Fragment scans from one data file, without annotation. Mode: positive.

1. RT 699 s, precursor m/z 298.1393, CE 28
(56.049 32) (70.065 26) (73.028 17) (82.065 18) (84.081 22) (85.039 33) (91.054 13) (96.080 14) (99.055 20) (105.070 36) (111.055 21) (112.063 27) (113.071 100) (116.081 18) (125.071 26) (126.091 21) (127.050 35) (139.086 20) (140.094 14) (147.080 17) (154.110 19) (155.081 66) (156.102 29) (169.097 48) (181.097 15) (183.112 32) (192.101 15) (197.128 21) (225.123 21) (227.139 35) (238.154 16) (253.164 20) (255.118 25) (256.165 41) (282.050 19) (298.139 66)

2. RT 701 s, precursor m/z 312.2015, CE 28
(73.028 16) (74.096 42) (109.101 28) (130.073 14) (131.085 14) (133.086 17) (138.127 37) (146.096 18) (149.096 19) (152.107 14) (164.107 42) (165.110 42) (183.112 30) (189.127 29) (192.101 15) (195.112 33) (196.169 100) (197.128 16) (205.146 39) (206.136 18) (206.153 49) (207.120 33) (207.137 37) (210.112 17) (211.115 24) (213.123 89) (239.148 55) (248.147 14) (248.164 74) (253.118 44) (254.174 16) (267.143 16) (271.058 36) (289.068 21) (294.169 51) (312.201 53)

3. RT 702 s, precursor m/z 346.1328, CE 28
(56.049 6) (74.096 7) (90.037 28) (91.054 18) (93.070 5) (105.037 12) (105.070 9) (118.032 15) (119.085 32) (121.064 6) (122.063 5) (126.127 13) (129.070 13) (136.042 66) (137.096 6) (142.175 6) (147.080 35) (164.107 5) (165.090 30) (196.144 6) (197.128 16) (211.096 23) (239.175 5) (247.128 5) (254.186 9) (282.115 7) (282.180 100) (318.184 9) (328.120 5) (328.190 5) (346.129 10)

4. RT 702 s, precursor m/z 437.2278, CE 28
(79.054 2) (91.054 3) (95.085 2) (105.070 9) (109.101 7) (131.085 48) (133.101 3) (136.112 1) (148.112 1) (149.096 3) (152.107 2) (154.122 2) (179.117 7) (192.138 1) (195.112 1) (197.128 52) (210.148 2) (213.123 2) (215.139 13) (227.139 6) (235.144 2) (241.154 2) (253.154 48) (267.170 2) (327.206 2) (345.217 22) (363.227 3) (391.222 63) (437.228 100)

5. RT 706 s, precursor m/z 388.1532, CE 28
(59.060 7) (85.076 6) (86.096 5) (100.021 12) (119.081 34) (129.102 74) (143.085 5) (146.027 62) (164.107 30) (165.110 38) (174.021 6) (181.097 28) (182.105 33) (197.128 27) (205.094 8) (206.098 7) (207.120 6) (210.112 27) (211.115 40) (214.122 6) (215.139 25) (225.123 6) (227.138 4) (227.162 16) (252.122 41) (253.126 100) (258.112 9) (260.128 18) (272.127 19) (315.133 8) (317.185 33) (342.147 6) (343.164 72) (348.934 7) (370.142 40) (388.153 53)

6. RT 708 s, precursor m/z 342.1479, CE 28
(56.049 76) (73.076 2) (74.096 3) (95.085 2) (100.021 5) (101.071 3) (109.101 3) (137.096 6) (141.065 6) (153.091 4) (167.117 5) (179.117 5) (193.097 2) (197.128 21) (198.094 2) (207.112 6) (215.139 5) (224.164 6) (225.123 10) (226.089 6) (226.107 2) (237.123 4) (241.100 5) (243.133 8) (255.133 6) (269.095 32) (271.164 4) (283.128 9) (287.105 89) (296.046 3) (296.069 6) (314.079 4) (324.136 2) (324.154 3) (324.253 2) (342.147 100)

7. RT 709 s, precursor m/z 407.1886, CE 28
(197.128 13) (336.199 5) (349.182 8) (389.191 6) (407.188 100)

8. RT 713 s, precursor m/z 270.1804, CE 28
(56.049 1) (67.054 4) (69.070 3) (70.065 1) (74.060 6) (79.054 1) (81.070 2) (91.054 1) (93.070 2) (95.085 5) (96.044 1) (99.055 4) (109.101 7) (110.096 1) (111.055 3) (119.085 2) (126.128 2) (134.096 1) (136.112 7) (137.071 1) (137.096 2) (151.123 2) (154.122 4) (179.118 26) (192.138 3) (197.128 100) (252.170 28) (270.181 68)

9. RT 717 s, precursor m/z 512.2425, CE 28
(88.021 15) (129.102 21) (134.027 52) (174.160 10) (197.128 66) (215.138 100) (298.110 18) (298.164 11) (316.175 10) (361.232 22) (432.269 71) (512.242 25)

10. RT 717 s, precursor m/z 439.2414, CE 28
(91.054 10) (105.070 12) (133.101 51) (182.117 11) (197.128 71) (215.139 38) (253.154 49) (310.087 16) (347.232 18) (380.152 47) (393.238 56) (439.242 100)

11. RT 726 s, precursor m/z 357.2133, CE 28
(67.054 5) (73.047 7) (81.070 3) (83.049 3) (85.039 3) (95.085 6) (99.055 5) (101.059 13) (102.063 5) (109.101 9) (113.071 4) (134.096 5) (136.112 10) (137.096 5) (142.176 4) (154.122 5) (165.102 4) (179.117 29) (181.133 3) (197.128 100) (207.112 11) (209.128 4) (215.139 5) (223.143 6) (225.123 24) (227.138 8) (239.138 8) (241.154 8) (243.133 5) (256.165 17) (284.160 4) (287.005 4) (298.175 13) (303.206 4) (321.216 30) (339.227 10)

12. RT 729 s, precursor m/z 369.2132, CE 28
(70.065 18) (98.071 5) (113.071 22) (116.070 61) (142.174 6) (149.044 18) (167.117 28) (185.128 70) (197.128 56) (226.154 51) (254.149 100) (281.050 8) (369.212 49)

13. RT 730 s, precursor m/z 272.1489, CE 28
(60.044 11) (67.054 5) (69.070 2) (79.054 8) (81.070 3) (91.054 8) (93.070 11) (95.085 5) (99.055 3) (105.070 16) (107.085 10) (109.101 6) (111.055 2) (113.071 8) (119.085 14) (121.101 14) (123.080 4) (129.102 5) (131.085 17) (136.112 6) (137.096 5) (149.096 24) (152.107 2) (154.122 3) (156.138 24) (166.122 5) (167.106 15) (179.117 23) (197.128 100) (201.195 17) (208.133 11) (213.112 15) (215.139 4) (226.154 14) (254.121 2) (254.149 10)

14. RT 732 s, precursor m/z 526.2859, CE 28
(113.071 45) (129.102 3) (142.177 4) (179.117 3) (197.128 40) (209.128 3) (215.138 59) (225.123 5) (227.138 100) (312.154 6) (478.150 3)

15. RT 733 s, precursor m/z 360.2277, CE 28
(67.054 1) (74.096 2) (92.049 1) (94.065 1) (95.085 1) (109.101 2) (118.065 3) (128.070 2) (129.102 9) (131.073 1) (134.096 1) (146.096 12) (153.102 1) (179.117 1) (181.133 2) (187.075 3) (189.102 2) (197.128 2) (209.128 2) (227.138 5) (232.133 1) (256.129 1) (324.206 2) (342.217 24) (360.227 100)

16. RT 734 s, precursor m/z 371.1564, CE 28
(73.047 72) (74.096 12) (91.057 6) (101.059 4) (109.101 2) (111.044 4) (113.071 2) (129.054 3) (137.096 3) (149.044 5) (150.091 5) (165.102 4) (179.117 3) (180.102 2) (193.097 13) (197.128 9) (207.112 5) (225.123 3) (234.123 8) (238.039 6) (252.134 6) (254.149 6) (266.999 6) (267.066 4) (268.978 23) (270.144 61) (281.050 7) (282.144 9) (285.009 71) (299.061 2) (307.060 4) (312.155 33) (325.256 3) (353.066 2) (355.069 100) (371.155 3)

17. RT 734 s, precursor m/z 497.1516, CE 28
(142.174 9) (197.128 12) (207.112 9) (209.128 18) (225.123 13) (255.025 17) (310.084 10) (334.142 10) (350.137 12) (362.137 35) (479.162 20) (497.151 100)

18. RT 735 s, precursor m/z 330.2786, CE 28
(73.028 9) (74.096 4) (89.060 9) (90.055 4) (98.984 16) (99.055 3) (105.033 6) (109.101 3) (111.044 5) (111.055 3) (129.102 5) (133.085 6) (142.175 6) (152.107 9) (169.133 4) (179.117 4) (181.096 4) (191.081 4) (195.112 4) (195.985 30) (197.128 18) (213.123 3) (228.086 4) (268.165 13) (283.174 3) (284.045 4) (284.131 4) (284.159 3) (285.179 16) (286.175 10) (289.971 12) (312.019 4) (312.039 7) (312.154 7) (313.174 6) (330.278 100)

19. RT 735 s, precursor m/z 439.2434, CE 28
(133.101 37) (142.175 16) (197.128 59) (215.138 24) (227.138 17) (253.154 30) (325.047 22) (347.232 19) (393.237 40) (439.242 100)

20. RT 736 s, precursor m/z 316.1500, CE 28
(59.049 19) (72.044 5) (74.096 7) (79.054 5) (90.055 10) (93.070 6) (109.101 7) (131.033 5) (134.096 5) (135.080 8) (136.112 9) (152.107 19) (158.060 27) (168.101 16) (169.133 7) (179.117 18) (180.121 8) (181.125 6) (195.112 6) (197.128 31) (198.131 15) (199.135 13) (214.107 10) (225.123 5) (226.126 5) (227.128 8) (241.117 7) (254.149 19) (255.133 8) (257.139 11) (270.171 14) (272.160 19) (296.160 14) (298.140 5) (298.166 100) (316.150 11)

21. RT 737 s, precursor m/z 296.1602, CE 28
(67.054 2) (72.044 4) (73.028 3) (81.070 3) (93.070 2) (95.085 5) (109.101 4) (111.055 3) (113.071 12) (122.096 3) (134.096 16) (136.112 21) (137.096 2) (141.066 3) (150.091 3) (151.123 4) (153.138 5) (154.122 3) (165.102 22) (179.117 53) (181.133 3) (193.097 53) (196.144 10) (197.128 64) (207.112 6) (209.128 2) (221.091 20) (224.139 8) (225.123 26) (226.154 3) (242.149 6) (250.118 4) (254.149 13) (268.129 4) (268.165 27) (296.160 100)

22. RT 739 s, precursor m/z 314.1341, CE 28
(133.064 52) (197.128 37) (215.138 32) (225.123 32) (268.100 100) (280.099 33) (296.095 34)

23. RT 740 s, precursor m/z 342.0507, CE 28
(56.049 41) (73.028 100) (86.096 60) (87.044 11) (89.060 12) (99.055 9) (101.071 12) (103.039 34) (109.101 7) (113.071 9) (133.086 10) (141.066 42) (152.107 10) (179.117 8) (195.112 11) (197.128 29) (199.071 8) (213.087 8) (225.123 14) (237.123 7) (243.133 20) (260.164 8) (267.042 15) (268.050 9) (278.174 8) (283.037 12) (283.128 23) (287.105 48) (296.045 11) (296.185 7) (297.153 9) (300.997 12) (324.040 18) (325.148 52) (342.050 90)

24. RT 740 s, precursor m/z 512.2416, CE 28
(88.021 22) (117.070 6) (123.080 1) (129.102 2) (134.027 65) (136.042 2) (136.112 1) (142.175 1) (145.064 8) (147.080 2) (163.075 1) (179.117 8) (197.128 65) (215.139 100) (227.138 2) (237.120 11) (238.124 9) (241.154 1) (249.120 12) (250.124 11) (253.154 3) (267.131 52) (268.134 48) (280.099 2) (298.110 21) (298.175 1) (359.196 7) (361.211 2) (377.207 1) (432.270 3) (452.242 12) (464.242 2) (482.252 4) (494.181 4) (494.366 1) (512.242 22)

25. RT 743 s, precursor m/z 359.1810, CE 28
(74.096 5) (95.085 2) (97.028 2) (109.028 3) (109.101 3) (127.039 3) (136.112 2) (154.122 2) (179.117 14) (197.128 100) (215.138 60) (227.138 12) (241.026 5) (268.050 4) (286.060 3) (293.149 23) (297.076 3) (305.149 3) (311.159 2) (323.159 6) (341.017 3) (341.066 4) (341.170 6) (359.181 25)

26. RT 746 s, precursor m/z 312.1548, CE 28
(89.059 8) (98.060 7) (98.071 7) (120.080 11) (137.096 15) (142.174 7) (164.107 78) (197.128 8) (207.112 13) (210.112 51) (215.139 6) (253.117 100) (254.149 6) (271.057 15) (289.068 11)

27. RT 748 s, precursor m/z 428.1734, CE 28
(88.021 2) (91.054 1) (93.070 1) (102.055 4) (129.070 1) (131.085 1) (134.027 2) (141.070 1) (146.027 4) (157.101 2) (173.132 1) (174.058 2) (175.111 10) (183.116 1) (197.128 2) (201.127 3) (203.143 5) (219.137 1) (224.128 2) (226.154 1) (229.122 1) (247.132 1) (254.149 2) (256.099 2) (291.141 1) (292.099 1) (311.171 1) (336.126 4) (336.162 7) (338.141 1) (364.157 13) (382.168 100) (382.244 1) (428.173 37)

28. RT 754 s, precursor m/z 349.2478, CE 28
(81.070 26) (135.117 24) (136.061 34) (137.065 34) (164.068 54) (197.128 20) (290.120 48) (295.226 39) (331.246 24) (349.247 100)

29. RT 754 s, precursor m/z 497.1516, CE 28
(91.054 4) (113.071 6) (129.070 3) (195.112 3) (197.128 3) (207.116 5) (208.094 3) (208.120 5) (211.053 6) (211.107 4) (213.123 16) (214.126 6) (225.123 5) (227.138 4) (235.105 15) (251.070 3) (251.100 9) (255.025 22) (265.026 3) (267.094 3) (283.020 7) (283.037 5) (350.137 4) (362.137 9) (423.201 5) (454.147 2) (469.206 3) (479.141 6) (497.151 100)

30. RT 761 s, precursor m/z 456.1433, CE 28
(100.075 3) (109.101 2) (130.049 2) (142.175 2) (145.060 3) (149.059 3) (166.086 12) (177.033 2) (177.078 5) (178.086 4) (179.048 2) (179.117 8) (184.073 15) (197.128 74) (207.047 3) (214.154 7) (215.139 35) (224.073 5) (224.091 15) (225.123 2) (227.102 3) (228.105 2) (232.096 6) (236.164 3) (242.149 100) (278.102 8) (279.170 15) (297.180 4) (307.164 8) (325.175 19) (327.100 62) (354.202 3) (382.197 5) (400.207 2) (438.223 4) (456.143 17)

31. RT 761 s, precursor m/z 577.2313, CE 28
(105.070 14) (129.066 9) (141.070 6) (145.060 6) (155.085 12) (178.077 9) (181.101 17) (183.116 20) (193.101 60) (195.116 11) (197.128 11) (209.096 17) (210.127 7) (211.111 69) (215.138 10) (228.138 13) (268.115 14) (270.148 6) (286.125 9) (308.090 6) (345.216 10) (354.115 7) (355.069 16) (363.227 8) (369.165 8) (371.142 68) (389.152 38) (443.163 28) (448.189 11) (500.184 25) (502.200 5) (518.195 22) (559.221 35) (577.232 100)

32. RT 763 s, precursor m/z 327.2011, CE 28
(67.054 10) (95.049 14) (95.085 9) (98.984 49) (99.055 24) (109.101 19) (111.055 10) (113.071 9) (113.107 15) (152.107 22) (153.102 14) (167.117 8) (174.992 6) (179.117 8) (195.112 38) (197.128 25) (213.123 15) (215.138 9) (248.127 6) (263.138 9) (273.159 6) (285.155 6) (291.133 14) (291.169 76) (309.143 15) (309.155 8) (309.180 100)

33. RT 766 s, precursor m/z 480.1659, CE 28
(142.175 5) (182.985 2) (197.128 1) (213.123 3) (215.139 1) (251.047 1) (252.134 1) (266.034 4) (267.042 8) (267.062 17) (269.057 25) (284.045 2) (285.053 3) (285.073 7) (287.068 9) (308.065 1) (321.073 1) (351.095 3) (364.127 1) (365.090 2) (365.110 4) (379.106 3) (379.126 3) (380.113 4) (393.121 14) (393.141 2) (403.142 1) (406.129 2) (421.153 9) (421.173 14) (434.160 2) (437.184 1) (462.155 26) (462.176 3) (465.162 1) (480.165 100)

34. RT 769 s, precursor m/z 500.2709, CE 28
(85.039 4) (99.055 17) (100.063 4) (109.101 3) (113.071 9) (114.078 5) (127.086 4) (128.094 8) (136.112 1) (139.086 4) (141.102 1) (142.110 2) (142.175 1) (143.081 27) (152.107 5) (153.102 2) (154.122 1) (157.097 16) (165.102 2) (171.112 3) (179.117 8) (193.097 1) (195.112 6) (197.128 75) (211.107 2) (213.123 15) (215.138 100) (230.126 1) (259.128 8) (272.160 2) (286.139 80) (288.155 1)

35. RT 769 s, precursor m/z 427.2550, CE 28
(67.054 1) (97.039 3) (109.101 18) (111.055 3) (142.177 1) (152.107 9) (177.102 5) (179.117 2) (195.112 28) (197.128 12) (213.123 100) (215.139 12)

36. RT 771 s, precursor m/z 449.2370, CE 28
(60.044 1) (106.065 2) (134.060 64) (142.175 6) (176.070 8) (179.117 4) (197.128 32) (215.138 44) (235.105 100) (237.120 70) (253.103 3) (255.118 5) (265.115 4) (413.176 1) (431.186 2) (431.213 7) (449.237 11)

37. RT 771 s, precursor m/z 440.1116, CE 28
(76.021 3) (77.038 4) (84.044 7) (105.033 100) (116.016 5) (130.049 3) (133.064 4) (142.032 4) (142.086 11) (142.173 5) (162.021 7) (162.037 7) (165.036 17) (179.048 6) (180.047 16) (190.032 13) (197.128 5) (208.042 17) (215.138 4) (226.122 8) (227.048 4) (227.138 10) (265.063 62) (293.058 69) (293.094 8) (311.069 4) (311.105 6) (322.237 3) (365.079 20) (365.115 4) (422.265 11) (422.289 11) (440.111 43)

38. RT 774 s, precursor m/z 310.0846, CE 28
(96.044 2) (98.071 2) (115.959 1) (154.990 1) (165.102 3) (170.985 2) (185.000 2) (193.097 7) (195.021 3) (197.128 1) (209.945 1) (221.037 1) (221.091 3) (223.052 5) (241.063 2) (251.047 8) (269.057 100) (282.066 1) (287.068 29) (292.173 2) (310.084 3)

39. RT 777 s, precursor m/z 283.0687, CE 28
(67.054 25) (71.049 19) (79.054 18) (81.070 20) (85.039 17) (91.054 22) (93.070 20) (95.085 20) (99.055 32) (109.101 19) (111.055 21) (119.085 16) (131.085 17) (164.107 20) (181.046 18) (182.117 27) (183.117 17) (195.112 18) (197.128 19) (198.043 19) (198.073 19) (201.127 23) (219.132 19) (224.052 80) (224.127 61) (229.122 20) (237.142 41) (247.126 75) (247.133 30) (255.153 38) (265.103 100) (265.137 79) (265.143 28) (265.154 24) (268.978 43) (283.068 91)

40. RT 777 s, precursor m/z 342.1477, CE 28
(56.049 31) (86.096 5) (87.044 3) (91.054 2) (95.085 1) (98.071 5) (99.055 4) (100.021 3) (100.050 2) (109.101 2) (137.096 2) (179.117 3) (181.133 1) (197.128 23) (205.096 2) (207.112 1) (215.139 4) (222.044 3) (223.143 2) (224.060 3) (225.123 2) (237.123 3) (251.175 7) (252.055 3) (255.005 2) (255.133 1) (258.026 1) (269.058 1) (269.095 14) (272.160 3) (284.160 5) (287.105 100) (297.159 16) (297.180 2) (301.047 2) (342.147 51)
